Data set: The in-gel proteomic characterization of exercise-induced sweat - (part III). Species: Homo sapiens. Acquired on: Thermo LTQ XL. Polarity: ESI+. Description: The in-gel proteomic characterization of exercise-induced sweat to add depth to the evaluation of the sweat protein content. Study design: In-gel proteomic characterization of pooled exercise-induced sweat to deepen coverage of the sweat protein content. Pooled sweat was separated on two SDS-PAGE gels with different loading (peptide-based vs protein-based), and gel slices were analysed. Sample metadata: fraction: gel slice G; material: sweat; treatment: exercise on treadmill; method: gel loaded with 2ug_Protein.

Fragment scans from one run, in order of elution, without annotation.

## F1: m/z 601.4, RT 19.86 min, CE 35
       mass  I(rel) (%)
      186.1           5
      204.1           8
      285.3           5
      299.0          16
      317.3           7
      339.3           6
      353.3          13
      356.2           9
      370.3          21
      374.3          10
      398.2          15
      410.2           7
      427.4          13
      431.3          49
      437.3          16
      455.3          10
      473.2          10
      487.1          14
      505.0           6
      530.5           5
      541.3           5
      555.3           4
      564.5          11
      565.5          11
      566.5          15
      570.7           6
      572.0           5
      579.2           5
      581.0           5
      582.2          13
      583.4         100
      584.5          13
      586.7           8
      591.0           8
      592.0          29
      592.9          11

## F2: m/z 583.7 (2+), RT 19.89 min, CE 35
       mass  I(rel) (%)
      455.3           2
      469.1           3
      489.2           2
      513.4          25
      514.5           5
      519.1           3
      538.4           3
      539.4           3
      544.6           3
      547.3           3
      548.3           2
      549.3           2
      564.5           2
      565.1           8
      566.2          28
      567.3           3
      574.7         100
      575.4          25
      636.3          10
      637.2           2
      654.3          12

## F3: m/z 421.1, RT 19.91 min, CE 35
       mass  I(rel) (%)
      178.0           2
      210.1         100
      307.1          20
      327.0           4
      391.3           2
      393.2           2
      402.3          11
      403.2          28
      404.1          38
      411.2           6
      411.8           5
      412.6           4

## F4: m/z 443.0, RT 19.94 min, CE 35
       mass  I(rel) (%)
      156.0           6
      178.0           3
      200.0          39
      232.0          11
      234.2           4
      245.0           2
      246.2           2
      265.0          28
      266.0         100
      307.0           5
      323.2          18
      334.3           4
      336.1          11
      373.3          10
      379.2           2
      384.2           4
      398.2           2
      407.0           3
      408.0           3
      413.1           2
      414.1           2
      424.2          11
      425.1          22
      426.1          46
      427.2           2
      433.4           3
      434.4           8

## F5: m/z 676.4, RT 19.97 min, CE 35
       mass  I(rel) (%)
      240.1          14
      243.2          12
      258.1          51
      270.1          32
      276.2          37
      288.2          22
      330.2          12
      354.1          11
      356.1          11
      371.1          10
      372.1          13
      373.2          16
      381.0          11
      389.2          48
      399.2          20
      401.2          29
      417.2          12
      467.3          11
      484.3          16
      485.3          14
      494.2          18
      502.3          62
      512.2          41
      530.3          39
      547.4           8
      548.4           8
      628.5          12
      640.4          12
      641.4          11
      646.5          11
      657.6          25
      658.4         100
      659.3          20
      660.4          12
      666.2           9
      667.1          11

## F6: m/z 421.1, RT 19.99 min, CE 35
       mass  I(rel) (%)
      210.0         100
      306.4           3
      307.2          10
      327.0           3
      375.2           2
      377.2           2
      402.4           6
      403.2          21
      404.1          32
      411.6           4

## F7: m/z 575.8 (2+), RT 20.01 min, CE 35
       mass  I(rel) (%)
      223.1           3
      301.2           6
      361.1           4
      461.0          15
      462.0           4
      476.9           4
      481.0           4
      486.8           4
      509.4           3
      511.2           7
      513.4          96
      514.5          15
      523.2           2
      541.2           3
      543.8           3
      545.4           4
      549.5           3
      552.8           3
      553.8           3
      555.1           5
      556.2           4
      557.0           6
      557.6          23
      558.5          14
      559.6           2
      565.9          13
      567.0         100
      620.3          24
      621.4           7
      637.7           7
      638.3          70
      639.3          14
      694.9           4
      729.5           3
      738.6          32
      976.5           2

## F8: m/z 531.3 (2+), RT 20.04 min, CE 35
       mass  I(rel) (%)
      199.1          10
      227.0          11
      232.0           4
      234.1           3
      314.1           8
      320.1          16
      354.1           5
      374.6           8
      409.3          10
      415.2           4
      416.2           5
      417.2           6
      418.2          38
      424.1           7
      437.0           6
      443.2           9
      473.9           3
      474.9           3
      484.9           4
      486.2           3
      494.3           3
      496.1           3
      503.3           3
      504.6           3
      511.0          12
      512.4          23
      513.2          29
      514.1          26
      515.3           4
      520.8           4
      521.7          15
      522.4          31
      523.3           3
      748.4          29
      835.5         100
      836.5           9

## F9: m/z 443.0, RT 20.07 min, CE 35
       mass  I(rel) (%)
      156.0           7
      178.1           2
      200.0          35
      232.0           9
      234.1           3
      265.0          25
      266.0         100
      323.1          13
      334.0           3
      336.1          11
      373.2           6
      384.2           2
      407.2           2
      424.3           7
      425.3          21
      426.1          39
      433.5           3
      434.3           3

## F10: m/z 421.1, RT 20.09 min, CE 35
       mass  I(rel) (%)
      178.1           2
      210.0         100
      307.1           8
      402.5           7
      403.3          21
      404.2          24
      411.2           3
      412.1           3

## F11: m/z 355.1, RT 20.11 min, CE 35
       mass  I(rel) (%)
      226.0           3
      267.0         100
      270.2           3
      284.9          17
      297.0           3
      298.1           3
      309.1           8
      326.1           2
      336.4           6
      337.1          14
      338.1           2
      339.0           4

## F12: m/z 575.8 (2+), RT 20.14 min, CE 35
       mass  I(rel) (%)
      223.1           3
      301.3           7
      361.2           4
      385.1           3
      461.0          26
      462.1           6
      476.9           5
      481.0           5
      486.6           3
      509.2           3
      511.2           5
      511.9           5
      513.4          90
      514.4          17
      515.4           3
      531.5           4
      539.4           3
      540.2           4
      541.3           3
      543.9           3
      545.2           5
      553.3           3
      555.2           5
      556.4           5
      557.4          24
      558.3          20
      559.3           4
      564.4           5
      565.9           8
      567.0         100
      620.3          22
      621.3           6
      638.3          69
      639.3          13
      695.1           3
      738.6          25

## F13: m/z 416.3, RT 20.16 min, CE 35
       mass  I(rel) (%)
      158.1          10
      170.9           7
      175.1          51
      185.9           7
      197.0           6
      211.2           2
      215.0           5
      229.2          20
      242.2           8
      246.1           6
      286.2           4
      311.3           3
      318.9           4
      321.7           5
      323.0           2
      327.1          22
      328.0          55
      329.2           4
      342.4           2
      344.8           4
      345.8           8
      352.3           3
      363.3           3
      364.3           3
      370.2           4
      374.1           3
      380.1           3
      381.3          65
      382.3          12
      388.0           3
      397.4          10
      398.2          34
      399.3         100
      400.2           7
      406.6           8
      407.5          11

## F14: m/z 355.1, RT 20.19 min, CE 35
       mass  I(rel) (%)
      226.0           3
      267.0         100
      270.1           2
      285.0          15
      295.0           2
      297.0           3
      298.1           3
      309.1           7
      326.0           2
      336.3           4
      337.1          15
      338.2           3
      339.2           3

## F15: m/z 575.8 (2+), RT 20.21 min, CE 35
       mass  I(rel) (%)
      301.2           8
      361.2           5
      385.0           5
      461.0          30
      462.0           6
      477.0           6
      480.9           5
      487.0           3
      492.5           3
      504.1           3
      509.3           3
      511.5          10
      513.4          86
      514.5          16
      530.1           4
      531.2           3
      539.1           6
      540.1           3
      545.5           8
      554.1           3
      555.2           7
      557.2          28
      558.2          26
      559.4           4
      564.1           3
      566.0          10
      567.0         100
      620.3          20
      621.3           7
      638.3          68
      639.3          13
      694.9           3
      729.5           4
      738.5          21
      739.2           4
      976.5           3

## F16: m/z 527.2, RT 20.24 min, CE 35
       mass  I(rel) (%)
      210.0          10
      377.2           2
      384.0           4
      394.1          19
      395.1           2
      412.1         100
      413.1           3
      428.1           3
      432.9           3
      467.0           2
      488.3           2
      491.2           3
      507.0           5
      508.6          16
      509.3          11
      510.1           9
      517.5           9
      518.5           6

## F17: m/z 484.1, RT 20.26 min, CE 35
       mass  I(rel) (%)
      184.0          12
      187.2           7
      200.1          12
      209.0          10
      232.0          24
      234.0          12
      258.1          28
      273.2          20
      297.1          10
      307.1          21
      309.2           8
      323.0          46
      334.0          15
      337.1          14
      354.0          12
      355.1           8
      356.3          11
      362.1          13
      368.1          10
      375.1          12
      376.0           8
      377.1          34
      389.9           9
      393.1          54
      425.1          22
      440.3           7
      448.3          10
      453.2          12
      456.4           9
      465.2          48
      466.1         100
      467.1          96
      468.2           8
      473.9          11
      474.5          18
      475.3          11

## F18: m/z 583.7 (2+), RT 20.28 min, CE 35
       mass  I(rel) (%)
      455.4           3
      468.0           3
      469.1           7
      470.1           2
      488.9           5
      513.4          21
      514.4           4
      538.2           3
      539.2           4
      547.2           5
      548.2           3
      549.3           3
      564.1           2
      564.9           9
      565.8          19
      566.5          15
      567.3           3
      572.4           2
      573.9           6
      575.0         100
      628.6           2
      636.2           9
      654.2           9

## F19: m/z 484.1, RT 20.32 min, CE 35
       mass  I(rel) (%)
      184.1           7
      187.1           6
      200.0          11
      232.0          16
      234.1          10
      258.1          24
      273.1          15
      276.0           7
      307.2          14
      309.2           6
      323.0          38
      333.2           6
      334.2          10
      337.1           9
      349.0           6
      354.2           7
      355.2           6
      356.2           7
      362.1          11
      368.2           8
      375.0           9
      376.5           6
      377.2          19
      389.8           6
      393.2          39
      423.2           6
      425.1          16
      440.2           7
      448.1           8
      453.2          14
      465.0          25
      466.1         100
      467.2          77
      468.2           7
      474.4          24
      475.5           9

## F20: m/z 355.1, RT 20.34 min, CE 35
       mass  I(rel) (%)
      267.0         100
      270.1           2
      284.8          17
      295.0           2
      298.0           3
      309.1           6
      336.9          17
      338.1           2
      339.1           5

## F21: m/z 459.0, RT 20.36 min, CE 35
       mass  I(rel) (%)
      232.0           6
      250.0          12
      266.1           2
      281.0           8
      308.1           4
      331.1           4
      338.5           9
      339.2          12
      352.1         100
      365.0           3
      382.9          41
      384.0           2
      400.1           2
      401.1          12
      437.0           3
      440.5           8
      441.3          24
      442.1          16
      449.5           5
      450.5           5

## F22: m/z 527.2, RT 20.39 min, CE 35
       mass  I(rel) (%)
      210.1           9
      349.0           2
      384.3           3
      394.1          18
      395.2           3
      412.1         100
      413.2           3
      428.2           2
      433.0           3
      506.3           2
      507.1           4
      508.6          12
      509.3          15
      510.3           7
      517.3           7
      518.1           6

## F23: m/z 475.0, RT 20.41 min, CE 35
       mass  I(rel) (%)
      263.9           6
      265.9          20
      295.9          20
      297.0           7
      298.1          11
      339.0           4
      356.3           2
      366.0           4
      368.1           4
      380.8           2
      399.0           5
      400.1           3
      402.1           2
      402.9           4
      429.8          15
      430.8           2
      439.1           7
      440.1           4
      444.5           3
      445.2           3
      452.6           2
      455.1           2
      456.4          22
      457.3          48
      458.0         100
      465.4           9
      466.3           3

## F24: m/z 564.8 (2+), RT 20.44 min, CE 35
       mass  I(rel) (%)
      226.0           4
      244.1           3
      246.1          16
      258.1           7
      297.1           9
      337.1           4
      354.1          12
      373.2           4
      416.3           3
      443.3          12
      465.2           5
      466.2           5
      467.1           3
      483.1          24
      484.2           3
      501.4           4
      513.4         100
      538.3           3
      546.4           5
      547.1          30
      552.9           3
      556.1           7
      580.3           3
      581.3           6
      598.2          21
      599.3           3
      616.3          11
      628.5          86
      752.3           4
      757.5          12
      814.4          27
      835.4           2
      865.3          12
      883.5           3
      885.5          13
      936.3           5

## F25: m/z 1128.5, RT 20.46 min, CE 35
       mass  I(rel) (%)
      513.4         100
      628.5           2
      999.7           6
     1110.6          75
     1111.8           3

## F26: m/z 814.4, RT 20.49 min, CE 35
       mass  I(rel) (%)
      496.4           2
      513.4         100
      628.4           4

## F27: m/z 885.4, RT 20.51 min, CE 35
       mass  I(rel) (%)
      495.4           2
      496.4           3
      513.4         100
      628.5           3
      866.5           2
      867.4           3
      868.3           2

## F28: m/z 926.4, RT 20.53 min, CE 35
       mass  I(rel) (%)
      293.2          13
      371.2          27
      389.3          13
      406.3          12
      415.2           7
      475.3           8
      479.1          10
      502.3          12
      503.3          10
      510.4          10
      520.1          15
      538.3           8
      552.4          26
      560.3          13
      603.3           9
      606.3           8
      622.9          19
      623.6         100
      631.3          47
      632.3          12
      649.4          38
      667.4          27
      716.1          10
      717.2           8
      735.4          17
      738.5          17
      744.4          34
      752.1           8
      762.3          32
      780.2          20
      882.6          10
      889.6          11
      890.6           8
      907.7          20
      908.6          53
      909.3           8

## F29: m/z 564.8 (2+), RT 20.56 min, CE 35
       mass  I(rel) (%)
      175.0           3
      226.0           3
      246.2          14
      258.2           5
      297.3          10
      302.1           3
      337.1           3
      354.1          14
      373.1           5
      416.2           2
      443.3          10
      465.2           5
      466.2           5
      467.1           3
      483.1          24
      484.2           4
      501.3           4
      513.4         100
      514.5           2
      546.7          23
      547.3          15
      548.2           3
      555.7           8
      580.2           4
      581.3           6
      598.1          20
      616.3          12
      628.4          89
      629.4           4
      752.3           4
      757.4          12
      814.5          26
      865.3          11
      883.6           3
      885.7          13
      936.5           3

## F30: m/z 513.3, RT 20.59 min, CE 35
       mass  I(rel) (%)
      155.0           8
      157.0           3
      158.1           3
      175.1          35
      186.2           3
      226.1           3
      229.1           3
      240.0           5
      246.2           3
      255.2           9
      268.1          37
      269.1           3
      311.2          36
      321.3           3
      326.4           7
      338.5          10
      339.2          43
      342.3           4
      356.2          16
      357.3           4
      359.4           3
      366.3           4
      381.3           6
      399.3           4
      416.3           7
      435.3           5
      451.3           8
      453.3          36
      461.3           4
      467.4           4
      478.3          11
      479.3          23
      494.8          21
      495.6          73
      496.4         100
      504.2           5

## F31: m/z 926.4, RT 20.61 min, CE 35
       mass  I(rel) (%)
      293.1          11
      357.2           8
      364.1           8
      371.3          20
      389.3          13
      406.3           8
      475.3          10
      479.2           9
      486.2           8
      502.1          13
      503.2          10
      510.2           8
      520.2          11
      538.3           9
      552.3          22
      560.2          13
      592.2           8
      613.4          10
      622.5           9
      623.5         100
      631.2          41
      632.2          12
      649.3          44
      667.3          29
      716.1          11
      717.2          14
      735.4          11
      738.5          22
      744.4          30
      762.5          24
      780.3          16
      889.4           7
      890.4           8
      907.8          11
      908.5          56
      909.4          10

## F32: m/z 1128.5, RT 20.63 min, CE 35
       mass  I(rel) (%)
      495.4           2
      496.5           2
      512.9           7
      513.5         100
      628.5           2
      999.7           6
     1110.6          84
     1111.6           4

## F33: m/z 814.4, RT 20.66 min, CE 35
       mass  I(rel) (%)
      513.4         100
      628.5           4
      796.4           3
      797.6           2

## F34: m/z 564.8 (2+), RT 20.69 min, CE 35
       mass  I(rel) (%)
      226.1           4
      244.1           3
      246.1          16
      258.0           7
      297.0           9
      302.2           4
      315.1           2
      337.2           3
      354.1          11
      373.3           5
      416.2           3
      443.3          11
      465.3           5
      466.3           6
      467.1           4
      483.1          23
      484.2           3
      501.4           4
      513.4         100
      546.7          26
      547.4          24
      548.4           8
      555.4           4
      556.1           6
      580.2           4
      581.3           6
      598.3          18
      599.2           3
      616.2          11
      628.4          82
      752.4           4
      757.6          12
      814.4          27
      865.3          13
      885.5          14
      936.4           4

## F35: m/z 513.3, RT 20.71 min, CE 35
       mass  I(rel) (%)
      155.1          10
      157.1           3
      175.1          33
      186.2           5
      226.1           3
      240.0           3
      246.2           3
      255.1           9
      268.1          32
      303.0           3
      311.2          36
      326.2           8
      338.4           9
      339.2          43
      342.3           3
      356.3          10
      357.3           5
      359.3           3
      366.4           3
      381.3           5
      399.3           4
      416.2           7
      434.3           3
      435.3           4
      450.4           3
      451.4           5
      453.3          31
      461.2           5
      467.4           4
      477.3           3
      478.4          10
      479.4          22
      494.4          12
      495.4          63
      496.3         100
      503.2           4

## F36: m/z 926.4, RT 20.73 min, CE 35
       mass  I(rel) (%)
      293.1          10
      364.2          10
      371.4          21
      389.2          13
      477.2           8
      479.2           9
      502.2          18
      503.0          10
      520.4          11
      538.3          10
      552.5          16
      560.3          10
      592.4           8
      599.2           8
      606.5          10
      614.2           8
      622.7          18
      623.4         100
      631.4          43
      632.4          11
      649.2          43
      667.5          31
      717.1          17
      734.4           8
      735.4          13
      738.4          25
      744.4          34
      762.4          30
      780.4          19
      882.4           9
      889.6          10
      890.9           8
      906.2          16
      907.8          23
      908.5          58
      909.3          16

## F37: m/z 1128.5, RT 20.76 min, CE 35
       mass  I(rel) (%)
      513.4         100
      999.5           6
     1110.6          75
     1111.6           4

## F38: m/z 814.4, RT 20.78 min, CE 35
       mass  I(rel) (%)
      496.3           2
      513.4         100
      628.5           3
      796.0           3
      796.8           2

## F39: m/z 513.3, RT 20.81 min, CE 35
       mass  I(rel) (%)
      155.1           8
      157.0           3
      172.1           3
      175.2          31
      186.1           5
      240.1           3
      246.2           3
      255.2           7
      268.2          33
      303.1           3
      311.2          37
      326.3           7
      338.4           9
      339.2          38
      342.4           3
      356.2          13
      357.3           4
      359.3           4
      366.2           3
      381.3           7
      399.3           4
      416.3           9
      435.3           5
      451.3           5
      453.3          32
      461.4           4
      467.3           4
      468.5           3
      477.1           4
      478.3          11
      479.4          22
      494.1          10
      495.4          63
      496.4         100
      503.6           6
      504.6           4

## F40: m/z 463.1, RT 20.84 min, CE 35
       mass  I(rel) (%)
      189.0           3
      348.1           3
      359.5           2
      419.1           2
      428.1           2
      429.1           2
      430.1           3
      445.0          90
      447.0         100
      448.0          25
      455.5          48
